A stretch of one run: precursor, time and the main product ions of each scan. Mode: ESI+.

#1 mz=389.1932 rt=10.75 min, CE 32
56.9649	3
183.0329	3
184.0035	7
185.0116	6
185.0492	3
203.0207	2
235.0633	3
319.1231	3
327.1256	3
331.1039	3
353.1428	10
357.1879	2
371.1524	100

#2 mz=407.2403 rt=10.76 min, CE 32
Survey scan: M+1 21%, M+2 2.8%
389.2342	4
407.2407	100

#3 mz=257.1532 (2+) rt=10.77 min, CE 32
81.0691	17
84.9587	26
85.0282	40
93.0686	16
95.0846	17
105.0695	18
107.0845	18
117.0705	30
129.0682	24
131.0857	38
143.0860	51
145.0636	26
145.0997	21
147.0788	22
148.5949	15
155.0839	22
157.0998	23
159.0788	65
159.1149	21
162.1099	16
168.6101	21
169.1004	20
173.0930	20
175.6190	16
183.1143	16
196.6417	19
197.1327	32
211.1458	18
216.9122	15
224.9171	24
227.4485	17
229.1096	18
229.1568	22
239.1388	53
242.9294	100
243.0866	22

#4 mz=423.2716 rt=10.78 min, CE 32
69.0700	2
229.1216	3
249.0786	3
253.1208	2
255.1380	3
267.0885	8
323.2025	3
329.1442	4
351.2030	6
355.1578	10
369.2058	26
373.1684	39
377.1888	3
387.2146	8
391.1793	100
392.1823	4
405.1925	23
405.2734	9
409.1913	9

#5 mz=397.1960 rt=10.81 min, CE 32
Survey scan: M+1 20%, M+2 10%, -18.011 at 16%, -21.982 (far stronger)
357.2042	2
379.1872	11
397.1968	100

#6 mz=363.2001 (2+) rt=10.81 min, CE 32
81.0701	4
95.0855	3
105.0700	2
107.0855	4
131.0859	3
143.0859	3
145.1008	3
147.0812	3
157.1016	3
171.1165	5
183.1174	3
185.1328	2
187.1118	2
201.1268	5
249.0799	2
257.1548	3
267.0930	3
271.2050	2
275.1632	8
281.1891	5
299.2002	36
300.2033	5
315.1600	2
317.2111	9
329.1427	3
336.1855	5
336.6857	2
355.1584	11
373.1686	100
374.1720	16
391.1791	34
392.1837	5

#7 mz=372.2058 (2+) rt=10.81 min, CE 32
81.0693	10
91.0540	6
93.0698	5
95.0856	6
105.0703	7
107.0854	10
117.0702	5
143.0848	6
145.0648	7
145.1021	5
147.0804	5
159.1166	7
171.1171	10
183.1171	7
185.1324	6
187.1109	5
201.1279	10
249.0775	8
257.1530	6
267.0886	8
271.2049	7
275.1642	16
281.1888	11
299.2003	87
300.2024	11
317.2137	19
329.1409	12
336.1869	15
336.6846	7
345.1823	6
354.1757	7
355.1591	37
374.1707	34
391.1782	100
392.1792	12
405.1931	5

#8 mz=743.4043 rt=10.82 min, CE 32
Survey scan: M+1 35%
249.0795	5
267.0902	9
329.1416	2
355.1590	5
373.1683	20
391.1790	100
743.4046	4

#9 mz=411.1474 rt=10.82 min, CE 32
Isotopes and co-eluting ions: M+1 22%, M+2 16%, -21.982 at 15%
81.0700	5
125.0961	13
132.9953	5
142.9793	7
172.9908	21
175.0075	5
176.9855	20
179.0177	6
183.0135	11
184.9910	7
187.0066	32
191.0008	28
199.0063	8
201.0220	7
205.0162	15
235.0436	5
241.0537	16
265.0554	7
269.0491	15
291.0702	7
293.0846	12
305.0837	9
321.0792	19
339.0904	56
341.0939	6
343.1185	11
353.1171	6
361.1244	29
363.1287	13
365.1459	12
379.1295	43
391.1217	100
393.1351	32
397.1491	43
409.1331	26
411.1482	70

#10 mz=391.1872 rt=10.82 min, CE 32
153.0222	3
167.0379	4
181.0531	2
205.0170	2
209.0493	4
231.0674	2
248.0710	5
249.0798	42
267.0910	33
285.0996	2
329.1413	11
337.1465	3
347.1522	2
355.1585	29
371.1494	2
373.0575	2
373.1683	100

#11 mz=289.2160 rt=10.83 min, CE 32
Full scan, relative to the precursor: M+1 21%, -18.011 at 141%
81.0701	72
91.0540	36
93.0697	37
95.0858	46
105.0700	62
117.0701	55
119.0855	61
121.0651	32
129.0706	47
131.0856	67
133.1016	54
143.0852	49
145.0652	46
145.1010	74
147.1170	49
155.0857	34
157.1014	39
159.0814	44
159.1174	100
161.0964	46
161.1328	31
163.1125	29
169.0999	36
173.0960	38
173.1330	54
177.1268	39
185.1322	38
187.1491	30
199.1475	71
201.1263	35
201.1632	32
219.1376	33
229.1575	74
243.1724	53
271.1654	38
271.2104	44

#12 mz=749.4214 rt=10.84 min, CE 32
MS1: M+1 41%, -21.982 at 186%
70.0657	4
129.1040	4
352.0010	4
379.1843	11
397.1946	100
657.1558	4

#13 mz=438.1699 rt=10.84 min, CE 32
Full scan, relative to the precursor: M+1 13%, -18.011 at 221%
55.9348	13
203.8829	16
222.0317	17
309.0757	22
330.0931	32
338.1955	19
343.1155	24
344.1070	16
348.0982	27
358.1359	51
377.1071	46
388.1329	100
392.1867	29
406.1422	29

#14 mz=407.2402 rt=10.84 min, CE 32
55.0540	2
67.0781	2
72.9366	4
123.1449	2
152.9587	3
185.0142	2
199.0208	3
213.0366	3
265.0544	7
283.0623	26
309.0780	5
337.1219	4
353.1216	3
357.1920	4
371.1306	44
375.2033	9
387.1284	3
389.0224	4
389.1407	100

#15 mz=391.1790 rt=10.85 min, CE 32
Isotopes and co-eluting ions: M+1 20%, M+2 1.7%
149.0226	4
167.0356	1
199.0632	1
209.0481	1
249.0805	10
267.0910	13
275.0976	2
293.1067	6
329.1431	3
355.1568	8
373.1697	31
391.1843	100

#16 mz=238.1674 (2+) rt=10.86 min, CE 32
59.5163	6
69.0696	6
70.0647	10
76.5302	5
82.5585	5
84.9595	7
89.9187	5
104.3753	6
114.1025	6
115.5550	5
130.0994	6
146.0941	6
149.0594	6
179.9170	6
180.1254	13
194.1207	11
197.9270	7
208.0690	15
208.9578	6
215.1631	22
215.6673	9
223.9379	7
224.0636	71
225.0431	13
229.1621	100
229.6618	27
238.1652	47
241.9540	9
410.9047	6

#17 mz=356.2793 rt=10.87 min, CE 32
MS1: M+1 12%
58.0654	46
67.0545	2
81.0699	8
84.0808	4
86.0964	4
89.0638	2
95.0855	2
123.1170	17
134.1179	2
140.1435	11
153.8061	1
162.1127	2
196.9416	2
217.1446	3
356.2821	100

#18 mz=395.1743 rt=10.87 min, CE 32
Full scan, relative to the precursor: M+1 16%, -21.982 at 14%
76.9630	15
180.1010	17
263.1853	17
319.1611	18
331.2454	100
345.1371	26
349.2577	54
363.1465	96
377.1577	24
377.2586	83
381.1591	49

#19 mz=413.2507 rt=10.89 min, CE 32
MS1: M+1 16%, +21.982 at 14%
113.9717	13
114.1017	13
171.0067	15
189.0163	26
216.7705	12
301.1410	100
301.2126	15
395.1796	27

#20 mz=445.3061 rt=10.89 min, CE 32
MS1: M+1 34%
216.1351	3
247.1450	5
261.1614	10
275.1801	4
318.2323	9
373.1369	3
400.2809	16
409.1620	4
445.3126	100

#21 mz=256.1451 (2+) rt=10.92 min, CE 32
55.0548	9
60.0810	21
67.0543	14
79.0546	13
81.0702	10
85.0285	100
88.0394	28
91.0543	7
93.0700	20
95.0855	23
105.0704	14
107.0497	12
107.0857	12
109.1012	11
117.0706	11
119.0859	9
131.0858	13
133.0654	10
135.1171	12
144.1018	20
145.1025	9
147.5892	24
153.5890	12
154.5965	14
160.5965	22
162.1125	60
167.6042	60
174.6121	36
195.6352	37
196.1381	8
196.9200	19
241.9510	10
242.9304	8
282.1676	10
296.1856	10
424.2517	12

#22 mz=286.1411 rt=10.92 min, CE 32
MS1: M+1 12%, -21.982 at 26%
84.9599	12
99.0441	11
197.1152	6
210.9102	6
240.8719	6
258.8826	5
259.0638	8
271.8858	5
286.1385	100

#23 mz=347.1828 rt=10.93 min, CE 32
82.0111	3
99.0799	3
131.0864	3
188.9192	3
206.9299	5
216.8025	3
297.1848	5
315.1990	6
315.8347	3
329.1761	11
333.8460	4
347.1807	100

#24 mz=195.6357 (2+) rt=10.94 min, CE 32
55.9349	6
71.9296	12
72.9375	11
73.9454	5
84.9599	4
85.0286	3
89.9400	20
90.9479	5
99.9344	2
102.9484	5
104.9639	3
105.9350	70
107.9504	3
117.9348	33
118.9426	9
119.9511	5
123.9461	4
131.9501	37
133.9664	3
134.9584	6
135.9461	4
149.9327	2
149.9612	100
163.9772	16
167.0867	2
167.9714	9

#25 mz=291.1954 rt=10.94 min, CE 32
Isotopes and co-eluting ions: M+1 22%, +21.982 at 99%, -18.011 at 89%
67.0543	27
79.0544	15
81.0700	31
91.0541	17
93.0699	30
95.0856	39
105.0698	21
107.0856	19
109.1012	16
117.0698	15
119.0857	31
121.1012	36
129.0699	14
131.0860	26
133.1011	26
135.1168	28
143.0858	21
145.1012	23
147.0805	20
147.1169	24
149.0970	14
149.1325	18
157.1015	25
159.1177	18
161.0970	20
161.1332	15
171.1168	32
175.1128	15
185.1333	16
193.1223	38
218.8678	17
227.1796	46
245.1908	48
255.1709	16
273.1841	87
291.1980	100

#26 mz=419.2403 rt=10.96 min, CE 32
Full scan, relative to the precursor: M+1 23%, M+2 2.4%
401.2299	4
419.2402	100

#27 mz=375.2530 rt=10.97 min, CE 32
357.2030	100

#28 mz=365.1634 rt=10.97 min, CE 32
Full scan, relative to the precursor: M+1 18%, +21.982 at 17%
56.9650	5
181.0154	5
187.0411	3
213.0457	5
218.8685	7
275.1308	4
277.1006	4
295.1198	5
318.9185	5
329.1429	12
336.9275	13
347.1515	49
365.1659	100

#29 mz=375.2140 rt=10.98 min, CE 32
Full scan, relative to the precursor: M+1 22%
357.2043	7
375.2142	100

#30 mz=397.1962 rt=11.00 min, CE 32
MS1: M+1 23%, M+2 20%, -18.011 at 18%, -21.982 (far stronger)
58.9175	2
347.1492	4
357.2039	4
365.1617	12
379.1817	17
383.1748	4
397.1962	100

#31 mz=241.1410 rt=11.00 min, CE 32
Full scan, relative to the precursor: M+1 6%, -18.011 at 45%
84.9593	7
99.0798	5
105.0332	12
143.0846	7
161.0481	5
182.9377	5
183.9120	54
185.1324	4
196.9200	5
201.9237	16
208.9861	7
209.1151	100
219.9286	4
227.0219	12
227.9377	17
229.0002	17
229.9147	7
241.1445	84

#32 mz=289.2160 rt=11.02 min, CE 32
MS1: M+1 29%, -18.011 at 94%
67.0539	5
81.0699	6
84.9597	12
93.0695	8
105.0703	8
107.0490	6
107.0855	5
117.0703	7
119.0857	8
121.1014	5
133.1010	10
135.0804	5
135.1177	10
145.1003	6
147.0811	5
147.1171	6
159.1169	11
161.1310	5
171.1170	7
173.0958	7
173.1316	9
203.8829	5
229.0752	5
242.9285	7
243.0902	12
289.2136	100

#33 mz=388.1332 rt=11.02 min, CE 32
166.4390	20
193.3314	19
356.1900	100

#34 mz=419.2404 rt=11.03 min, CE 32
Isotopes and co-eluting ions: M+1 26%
401.2308	5
419.2404	100

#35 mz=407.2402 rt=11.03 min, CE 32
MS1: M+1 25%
81.0691	1
84.0811	1
283.0701	1
337.1322	2
371.1341	6
371.2368	2
375.2068	3
389.1385	12
389.2491	2
407.2431	100

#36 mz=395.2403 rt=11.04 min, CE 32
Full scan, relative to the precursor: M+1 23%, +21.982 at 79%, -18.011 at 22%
95.8541	8
196.1107	9
333.3940	9
359.2289	9
361.0879	10
377.2406	12
395.2441	100

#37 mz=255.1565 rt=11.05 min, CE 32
78.9332	17
80.9478	42
84.9595	100
107.0861	22
123.0410	21
139.0729	67
143.0870	20
196.9216	48
209.0104	23
211.0310	25
214.9258	21
216.9458	24
223.0625	32
225.0440	43
227.0226	54
240.9353	93
241.0369	69
241.9446	24

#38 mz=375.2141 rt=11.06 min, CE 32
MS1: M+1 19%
357.2033	5
375.2139	100

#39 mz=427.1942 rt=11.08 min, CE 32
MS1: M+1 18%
197.0801	8
302.2175	5
409.2009	5
427.1955	100

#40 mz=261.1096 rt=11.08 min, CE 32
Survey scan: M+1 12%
84.9588	1
135.0117	1
139.0724	1
153.0231	1
169.9238	1
201.0440	1
214.9612	1
218.8653	1
232.9730	1
261.1090	100

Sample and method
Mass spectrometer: Thermo Q Exactive HF-X Orbitrap
This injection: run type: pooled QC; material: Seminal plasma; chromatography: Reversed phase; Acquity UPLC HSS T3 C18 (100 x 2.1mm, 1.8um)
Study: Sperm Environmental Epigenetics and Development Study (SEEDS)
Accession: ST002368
